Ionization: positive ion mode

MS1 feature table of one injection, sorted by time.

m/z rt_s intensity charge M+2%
488.764 1079 2.7e1 - -
350.862 1080 5.7e1 - -
456.777 1080 2.8e1 - -
457.781 1080 2.5e1 - -
148.466 1080 1.8e1 - -
115.969 1080 2.4e1 - -
174.954 1080 1.8e1 - -
338.837 1081 7.0e1 - -
173.951 1081 5.4e1 - -
496.769 1081 1.3e1 - -
128.959 1081 8.7e1 - -
241.371 1081 1.8e1 - -
151.949 1081 1.7e1 - -
574.697 1081 1.5e1 - -
173.455 1081 9.2e0 - -
172.958 1082 2.9e1 - -
498.751 1082 1.6e1 - -
623.676 1082 1.4e1 - -
201.004 1082 3.4e1 - -
186.459 1082 3.0e1 - -
275.883 1082 2.9e1 - -
174.453 1082 1.7e1 - -
152.990 1082 1.5e1 - -
136.465 1084 1.0e1 - -
385.821 1085 5.5e1 - -
169.950 1085 7.1e0 - -
165.451 1085 9.0e1 - -
440.812 1085 8.1e0 - -
111.972 1086 5.9e1 - -
310.857 1086 5.7e1 - -
174.951 1086 1.5e1 - -
128.956 1087 6.3e1 - -
159.970 1087 6.4e1 - -
114.971 1087 4.8e1 - -
180.984 1087 1.8e1 - -
345.847 1088 1.5e1 - -
151.941 1088 1.4e1 - -
579.615 1088 8.1e0 - -
258.880 1088 6.6e1 - -
112.017 1088 3.8e1 - -
334.871 1089 7.9e1 - -
131.979 1089 1.5e1 - -
443.743 1089 1.0e1 - -
249.394 1089 2.1e1 - -
502.762 1089 1.1e1 - -
100.503 1090 1.0e1 - -
149.958 1091 4.5e1 - -
408.773 1091 2.4e1 - -
108.964 1091 5.1e0 - -
291.845 1093 8.1e0 - -
144.941 1093 8.1e0 - -
102.012 1093 8.1e0 - -
258.887 1094 7.0e1 - -
350.852 1094 1.2e1 - -
165.971 1094 7.1e0 - -
105.962 1094 4.8e0 - -
157.992 1094 1.3e1 - -
172.978 1094 1.2e1 - -
129.042 1094 7.1e0 - -
159.969 1095 5.1e1 - -
111.974 1095 2.7e1 - -
140.989 1095 1.4e1 - -
139.966 1096 5.3e1 - -
263.879 1096 1.6e1 - -
460.766 1096 5.1e0 - -
210.925 1096 3.1e1 - -
338.837 1097 5.8e1 - -
143.964 1097 4.6e1 - -
139.024 1098 1.8e1 - -
247.875 1098 8.1e0 - -
129.965 1098 7.1e0 - -
439.784 1098 6.1e0 - -
142.961 1098 5.7e1 - -
156.961 1099 2.8e1 - -
379.822 1100 9.1e0 - -
115.964 1100 1.1e1 - -
151.943 1100 9.4e0 - -
114.967 1101 1.9e1 - -
576.695 1101 4.1e0 - -
133.935 1102 4.1e0 - -
267.888 1102 3.0e0 - -
193.924 1102 8.5e1 - -
156.968 1102 2.5e1 - -
211.918 1102 9.1e0 - -
105.960 1102 8.1e0 - -
112.966 1103 1.2e1 - -
102.010 1103 8.1e0 - -
312.885 1103 7.6e0 - -
111.027 1104 4.1e1 - -
147.958 1104 8.1e0 - -
186.955 1104 6.5e1 - -
143.955 1104 4.3e1 - -
129.965 1104 5.1e0 - -
187.949 1105 1.0e1 - -
310.847 1106 3.0e1 - -
103.967 1106 5.1e0 - -
124.958 1107 4.1e0 - -
290.889 1107 5.7e0 - -
140.984 1108 1.7e1 - -
101.041 1108 1.3e1 - -
107.951 1108 1.0e1 - -
100.503 1108 7.1e0 - -
101.006 1109 3.0e0 - -
210.922 1109 2.6e1 - -
135.949 1109 1.8e1 - -
128.950 1110 3.6e1 - -
336.863 1110 1.1e1 - -
153.944 1111 1.5e1 - -
153.955 1111 1.7e1 - -
193.924 1112 6.0e1 - -
143.962 1112 5.5e1 - -
310.836 1112 1.5e1 - -
385.830 1112 1.4e1 - -
145.966 1112 1.2e1 - -
128.953 1114 2.6e1 - -
107.945 1114 1.1e1 - -
107.957 1115 1.4e1 - -
100.936 1115 1.3e1 - -
147.945 1115 1.0e1 - -
242.878 1115 8.1e0 - -
144.980 1116 1.3e1 - -
290.869 1118 7.1e0 - -
117.937 1119 2.6e1 - -
111.029 1119 1.9e1 - -
238.938 1119 1.0e1 - -
139.029 1119 1.6e1 - -
210.916 1119 1.5e1 - -
172.972 1119 4.4e0 - -
101.963 1120 5.1e0 - -
112.962 1121 1.4e1 - -
118.943 1123 6.7e1 - -
258.889 1123 3.4e1 - -
101.046 1123 8.1e0 - -
106.993 1123 6.1e0 - -
235.860 1123 7.1e0 - -
158.000 1124 1.2e1 - -
185.981 1124 9.1e0 - -
309.854 1124 6.1e0 - -
141.004 1124 6.1e0 - -
118.947 1125 6.7e1 - -
139.965 1125 4.3e1 - -
149.961 1125 1.2e1 - -
130.002 1125 6.4e0 - -
131.990 1126 5.1e0 - -
135.945 1127 4.3e1 - -
193.927 1127 3.5e1 - -
221.041 1127 6.1e0 - -
265.874 1127 4.1e0 - -
142.890 1127 2.0e0 - -
161.973 1127 3.0e0 - -
163.933 1128 1.1e1 - -
133.941 1128 5.1e0 - -
157.027 1128 4.6e0 - -
129.952 1128 2.0e0 - -
155.951 1128 4.1e0 - -
113.966 1129 5.5e1 - -
347.865 1129 3.0e0 - -
605.656 1129 2.0e0 - -
201.006 1129 8.1e0 - -
142.694 1129 5.1e0 - -
137.052 1129 4.1e0 - -
107.961 1130 1.1e1 - -
116.954 1130 4.1e0 - -
531.695 1130 2.0e0 - -
145.926 1130 3.5e1 - -
126.970 1131 5.1e0 - -
131.973 1131 5.1e0 - -
258.876 1131 2.3e1 - -
211.910 1132 3.0e0 - -
139.018 1132 1.3e1 - -
334.884 1132 4.3e0 - -
107.072 1132 3.0e0 - -
111.029 1133 1.9e1 - -
149.960 1133 9.1e0 - -
201.017 1133 7.6e0 - -
125.979 1133 5.1e0 - -
106.991 1133 4.1e0 - -
124.950 1133 3.0e0 - -
378.844 1133 2.0e0 - -
186.963 1134 6.3e1 - -
142.962 1134 3.0e1 - -
113.966 1135 5.1e1 - -
215.900 1135 3.0e0 - -
117.937 1135 2.4e1 - -
338.840 1135 2.0e1 - -
100.932 1135 9.1e0 - -
157.037 1135 8.1e0 - -
276.885 1136 7.1e0 - -
101.043 1137 1.1e1 - -
105.968 1137 3.0e0 - -
191.934 1137 6.1e0 - -
193.046 1137 4.1e0 - -
139.023 1138 1.3e1 - -
158.020 1138 9.1e0 - -
143.963 1139 4.1e1 - -
130.973 1140 5.6e1 - -
106.987 1140 6.1e0 - -
438.794 1140 3.0e0 - -
258.881 1141 2.2e1 - -
608.612 1141 2.0e0 - -
143.959 1141 5.2e1 - -
139.966 1141 2.7e1 - -
130.966 1142 4.8e1 - -
107.949 1142 1.6e1 - -
187.908 1142 4.1e0 - -
117.941 1143 3.5e1 - -
114.972 1143 8.1e0 - -
291.913 1143 3.0e0 - -
118.944 1144 7.1e1 - -
146.944 1144 3.7e1 - -
153.951 1144 6.1e0 - -
306.891 1144 3.0e0 - -
100.928 1145 7.1e0 - -
133.949 1145 4.1e0 - -
106.993 1145 7.1e0 - -
130.969 1146 5.6e1 - -
176.976 1146 7.1e0 - -
160.941 1146 3.0e0 - -
136.943 1146 4.1e0 - -
175.037 1146 3.0e0 - -
186.948 1147 2.5e1 - -
154.990 1147 1.2e1 - -
149.957 1147 1.3e1 - -
236.924 1147 1.0e1 - -
193.922 1148 1.9e1 - -
111.021 1148 1.2e1 - -
116.947 1148 8.1e0 - -
118.946 1148 6.0e1 - -
118.941 1149 5.2e1 - -
246.899 1149 3.0e0 - -
409.797 1149 2.0e0 - -
111.972 1149 4.7e0 - -
131.961 1150 7.2e0 - -
196.907 1150 4.9e0 - -
390.835 1150 3.0e0 - -
187.970 1151 5.1e0 - -
223.066 1151 4.1e0 - -
102.013 1152 7.5e0 - -
334.843 1152 5.1e0 - -
126.965 1152 7.1e0 - -
142.964 1153 2.0e1 - -
147.959 1153 7.8e0 - -
106.990 1153 7.1e0 - -
186.964 1153 4.8e1 - -
143.960 1153 3.9e1 - -
176.976 1153 4.1e0 - -
101.055 1155 5.8e0 - -
108.952 1155 3.0e0 - -
118.946 1156 6.0e1 - -
147.943 1156 7.1e0 - -
165.056 1156 6.1e0 - -
134.993 1157 2.0e0 - -
154.991 1157 1.5e1 - -
130.968 1158 4.8e1 - -
130.005 1158 6.2e0 - -
111.033 1158 1.8e1 - -
191.943 1158 8.1e0 - -
102.967 1159 4.1e0 - -
113.965 1159 3.4e1 - -
128.951 1159 2.7e1 - -
126.936 1159 7.6e0 - -
145.936 1160 4.8e1 - -
186.958 1160 4.7e1 - -
119.936 1161 3.0e0 - -
131.916 1161 4.1e0 - -
143.959 1163 4.3e1 - -
154.954 1163 9.1e0 - -
117.936 1164 3.3e1 - -
128.961 1164 2.0e1 - -
110.015 1164 2.0e0 - -
445.851 1164 2.0e0 - -
140.998 1165 9.4e0 - -
187.969 1165 8.2e0 - -
115.959 1165 4.1e0 - -
135.940 1165 4.2e1 - -
159.965 1166 2.1e1 - -
139.031 1167 1.1e1 - -
146.942 1168 2.9e1 - -
144.982 1168 6.1e0 - -
